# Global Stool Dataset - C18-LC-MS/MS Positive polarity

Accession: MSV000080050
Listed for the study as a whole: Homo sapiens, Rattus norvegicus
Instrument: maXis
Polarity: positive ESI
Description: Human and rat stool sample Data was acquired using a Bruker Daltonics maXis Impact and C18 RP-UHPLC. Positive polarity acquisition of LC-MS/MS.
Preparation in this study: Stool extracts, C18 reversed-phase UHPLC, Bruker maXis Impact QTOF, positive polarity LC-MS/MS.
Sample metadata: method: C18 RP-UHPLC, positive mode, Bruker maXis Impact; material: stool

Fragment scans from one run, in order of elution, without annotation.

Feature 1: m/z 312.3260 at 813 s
5 to 25%: m/z 107.0840	267.0594	129.1151	159.0744	103.0945	251.1056	139.9913	272.9680	102.0939	241.1921	131.0012	269.1228	55.9287	119.0862	149.1282	168.0602	282.1640	271.0927	115.0517	130.1245	169.8714
over 60%: m/z 312.3248

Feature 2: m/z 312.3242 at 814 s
5 to 25%: m/z 256.2691	310.3138	149.0296	140.9831	130.9966	190.1039	111.0782	181.1646	241.2013	160.9905	255.2201	134.9989	210.0892	109.1000	126.9783	253.1444	130.1209	163.1515	224.1104	269.2238	271.2628
over 60%: m/z 312.3269

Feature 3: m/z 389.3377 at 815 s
5 to 25%: m/z 389.3394	365.1717	342.2106	205.1914	158.0955	344.2065	184.8871	245.1472	310.9430	387.1868	121.0291	345.2804	387.3583	272.2426	345.3322	180.0400	214.1537	138.0530	208.0027	352.1510	73.0726
over 60%: m/z 149.0236

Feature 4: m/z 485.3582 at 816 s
5 to 25%: m/z 482.2891	483.3701	202.1166	158.9667	325.2147	414.3477	483.2406	483.2057	177.1367	266.1150	373.2459	483.3136	168.1272	292.1373	445.1967	231.1005	377.2890	453.3958	113.1302	355.9287	466.3066
over 60%: m/z 485.3594

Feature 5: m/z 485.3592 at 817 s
5 to 25%: m/z 111.0510	207.0263	482.3291	236.1560	321.2479	356.0824	285.1602	483.2565	328.0094	413.3466	140.0689	361.2661	382.6592	167.1490	343.1379	101.0721	152.0660	349.2291	423.0330	156.1001	144.9569
over 60%: m/z 485.3564

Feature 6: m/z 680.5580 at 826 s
5 to 25%: m/z 678.5448	602.5264	620.5454	621.5438	618.5170	443.1522	538.5037	451.4169	164.0898	671.9561	134.1158	678.4694	362.2566	127.0881	361.2433	304.2671	350.9585	239.1805	235.1002	678.7799	250.1709
over 60%: m/z 680.5573

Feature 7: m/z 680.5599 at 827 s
5 to 25%: m/z 678.5485	621.5334	618.5121	389.2469	677.5985	662.5424	279.1570	371.3550	583.3836	602.5225	538.4992	101.0921	263.2272	469.4021	365.1528	372.1906	187.1501	285.2878	621.5984	133.0269
25 to 60%: m/z 620.5430
over 60%: m/z 680.5587

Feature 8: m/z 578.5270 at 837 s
5 to 25%: m/z 561.5218	497.2809	576.3959	560.5176	363.1822	575.5092	163.1490	529.9581	576.5305	109.0987	212.0905	291.2341	164.1508	576.4412	151.1115	493.4044	305.2423	560.5776	233.2052	399.3947
25 to 60%: m/z 164.9194
over 60%: m/z 578.5278

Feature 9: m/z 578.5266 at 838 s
5 to 25%: m/z 560.5172	164.9204	561.5203	123.1130	562.5314	227.1918	219.2126	277.2146	329.3030	382.9508	408.3345	357.3850	575.4207	137.0599	201.0976	337.1842	109.1260	124.1097	559.4679	279.2605	359.7865
over 60%: m/z 578.5277

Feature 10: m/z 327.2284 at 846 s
5 to 25%: m/z 325.2102	233.8960	261.8942	210.8839	192.8739	222.8621	238.8765	220.8709	283.1399	302.3320	95.0904	188.0213	202.8677	225.9293	147.1285	117.9585	155.0836	211.1711	215.8898	186.2222	243.8819
over 60%: m/z 327.2276

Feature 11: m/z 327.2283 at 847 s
5 to 25%: m/z 325.2141	192.8730	215.8916	238.8777	186.2240	209.0994	202.8679	235.8965	147.9397	129.0723	131.0899	228.0916	210.8827	231.8747	147.0779	248.2443	195.2218	243.8803	115.9642	258.1948	107.0471
over 60%: m/z 327.2294

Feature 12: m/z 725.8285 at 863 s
5 to 25%: m/z 723.5782	186.1209	410.2668	513.8338	166.1382	554.8627	343.2248	342.2401	389.7176	563.3741	311.9253	574.3877	723.4966	137.1088	175.1384	381.2373	421.2401	467.2899	597.4673
25 to 60%: m/z 468.3131	525.3420
over 60%: m/z 725.8333

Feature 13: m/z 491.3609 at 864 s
5 to 25%: m/z 489.3061	318.7880	446.3719	162.0542	146.0600	336.8039	491.3643	212.0962	143.1011	325.1109	223.1118	283.2035	224.0915	337.8271	249.2507	326.2839	108.0779	188.0868	193.0257	323.2069
25 to 60%: m/z 446.3230
over 60%: m/z 445.3206

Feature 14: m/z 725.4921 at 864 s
5 to 25%: m/z 525.3607	563.3756	554.3668	342.7847	389.3177	438.2861	467.3098	197.1290	322.7104	474.7836	503.3224	117.0861	574.3707	380.3109	467.8074	337.1261
25 to 60%: m/z 467.3030	409.2582	505.3338	371.2441	380.7473
over 60%: m/z 725.4987

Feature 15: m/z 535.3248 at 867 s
5 to 25%: m/z 363.7918	318.7899	472.8019	336.8090	397.8003	269.0511	365.2593	533.3668	343.2596	231.0340	272.1476	463.2769	354.8083	509.3067	283.2838	329.9923	491.4335	376.3055
25 to 60%: m/z 381.7978	408.7807	426.7946
over 60%: m/z 535.3237

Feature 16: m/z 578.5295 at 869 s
5 to 25%: m/z 558.4763	493.2345	561.5223	576.4990	407.1307	151.1556	207.2097	156.0977	496.2789	419.2029	164.9214	199.0940	217.1546	505.4964	443.2236	443.1776	246.1692	323.7181
25 to 60%: m/z 560.5167	575.4111	576.4232
over 60%: m/z 578.5287

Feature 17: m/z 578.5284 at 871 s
5 to 25%: m/z 560.5128	151.1140	373.1690	576.4217	560.6011	353.0805	214.0770	247.2337	576.5312	278.1019	540.7432	155.0291	259.1954	298.2227	111.0426	166.9874	383.2776	401.2521	575.3600	576.3521	352.9984
over 60%: m/z 578.5281

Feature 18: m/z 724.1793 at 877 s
25 to 60%: m/z 525.3509	467.3049	467.8055	380.2400	564.3757	187.1209	496.8439	679.4595	466.8138	621.4125	313.2117	381.2415	322.1965	351.2220	117.0886	244.1663	239.0698	495.8364	497.3203	371.1408
over 60%: m/z 409.2762	389.2468

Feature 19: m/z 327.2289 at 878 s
5 to 25%: m/z 215.8889	235.8963	149.0710	325.2089	223.8636	240.8745	232.8750	186.2187	192.8738	202.8680	210.8848	115.9632	238.8783	245.8846	258.8874	230.8700	251.9142	222.8636	256.8902	195.0775	128.9843
over 60%: m/z 327.2283

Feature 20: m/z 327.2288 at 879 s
5 to 25%: m/z 325.2122	235.8983	245.8786	215.8871	238.8774	233.8985	210.8811	240.8727	186.2231	243.8836	230.8628	325.2535	251.9093	115.9615	296.1564	117.9595	217.8825	253.9092	202.8566	206.8862	184.2002
over 60%: m/z 327.2296

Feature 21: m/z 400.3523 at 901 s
5 to 25%: m/z 233.0764	172.1294	248.0375	385.3350	384.3095	309.1999	398.2953	262.9821	272.9744	313.1551	370.3099	144.9928	256.0273	156.8634	186.0151	246.8650	217.0578	316.7745	356.1648	398.3345	98.1027
over 60%: m/z 400.3572

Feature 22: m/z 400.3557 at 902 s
5 to 25%: m/z 172.1314	343.2006	167.9906	398.3394	177.0124	284.1642	285.2644	311.9710	398.2635	164.0033	312.2097	353.1590	398.3865	149.0661	340.3068	169.8041	207.0235	228.2027	341.0974	215.1440	248.0627
over 60%: m/z 400.3566

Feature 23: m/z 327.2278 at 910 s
5 to 25%: m/z 243.8857	115.9641	325.2150	192.8725	233.9005	238.8789	230.8679	186.2202	235.8939	215.8882	272.9315	158.9618	217.8914	222.8591	284.2945	116.9691	241.8776	176.8773	98.9615	189.9365	117.9627
over 60%: m/z 327.2280

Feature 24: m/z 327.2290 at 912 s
5 to 25%: m/z 238.8764	215.8893	210.8868	192.8753	261.8922	217.8844	235.8935	222.8641	194.8719	117.9587	212.8786	243.8848	115.9612	232.8704	176.0509	158.9651	195.0023	239.1270	117.9760
25 to 60%: m/z 233.9001	325.2172
over 60%: m/z 327.2280

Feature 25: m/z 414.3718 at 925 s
5 to 25%: m/z 339.0665	248.3068	298.3222	151.0773	102.0296	131.0876	343.1746	155.0439	158.9616	203.0161	215.0331	248.1346	412.4821	399.3311	173.0101	245.9975	321.2442	83.9944	214.2526	172.1123	107.9663
over 60%: m/z 414.3748

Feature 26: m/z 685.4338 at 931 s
up to 5%: m/z 281.1197	454.1660	508.2212	552.3369	315.1738	317.9996	421.1991	490.8071	633.3113	615.4954	497.3107	583.4360
5 to 25%: m/z 683.3801	683.4116	574.8305	642.4079	107.0656	486.2731	642.0200	682.7783	543.3900
over 60%: m/z 685.4340

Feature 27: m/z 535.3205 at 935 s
5 to 25%: m/z 426.7987	280.8640	318.7979	184.8878	442.8004	343.8301	171.1116	299.1878	354.8229	403.1771	278.8047	280.8097	363.8166	218.8947	233.0715	339.1724	208.0656	243.9657	533.4916	158.9590	183.0636
over 60%: m/z 535.3198

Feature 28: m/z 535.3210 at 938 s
5 to 25%: m/z 401.1326	158.9624	436.3081	184.9783	239.0760	378.1542	301.1378	355.2914	363.2030	443.0811	532.3496	123.1189	278.9843	289.7807	532.4551	532.4063	215.0914	379.8337	381.9013	122.0721	379.7794
over 60%: m/z 535.3218

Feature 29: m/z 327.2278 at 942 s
5 to 25%: m/z 228.8938	215.8893	212.8847	233.8977	220.8667	192.8750	217.8842	202.8547	243.8843	194.8696	234.8992	222.8632	245.8816	251.9056	115.9652	236.8896	281.0898	243.1098	118.9726
25 to 60%: m/z 210.8822	325.2137
over 60%: m/z 327.2282

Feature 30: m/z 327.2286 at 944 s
5 to 25%: m/z 215.8865	217.8831	115.9622	192.8751	186.2197	230.8615	261.8924	210.8817	233.8982	243.8813	325.2151	228.8940	240.8786	251.9093	222.8595	243.8542	325.2719	233.8705	221.1327	187.1528	235.8973
over 60%: m/z 327.2272
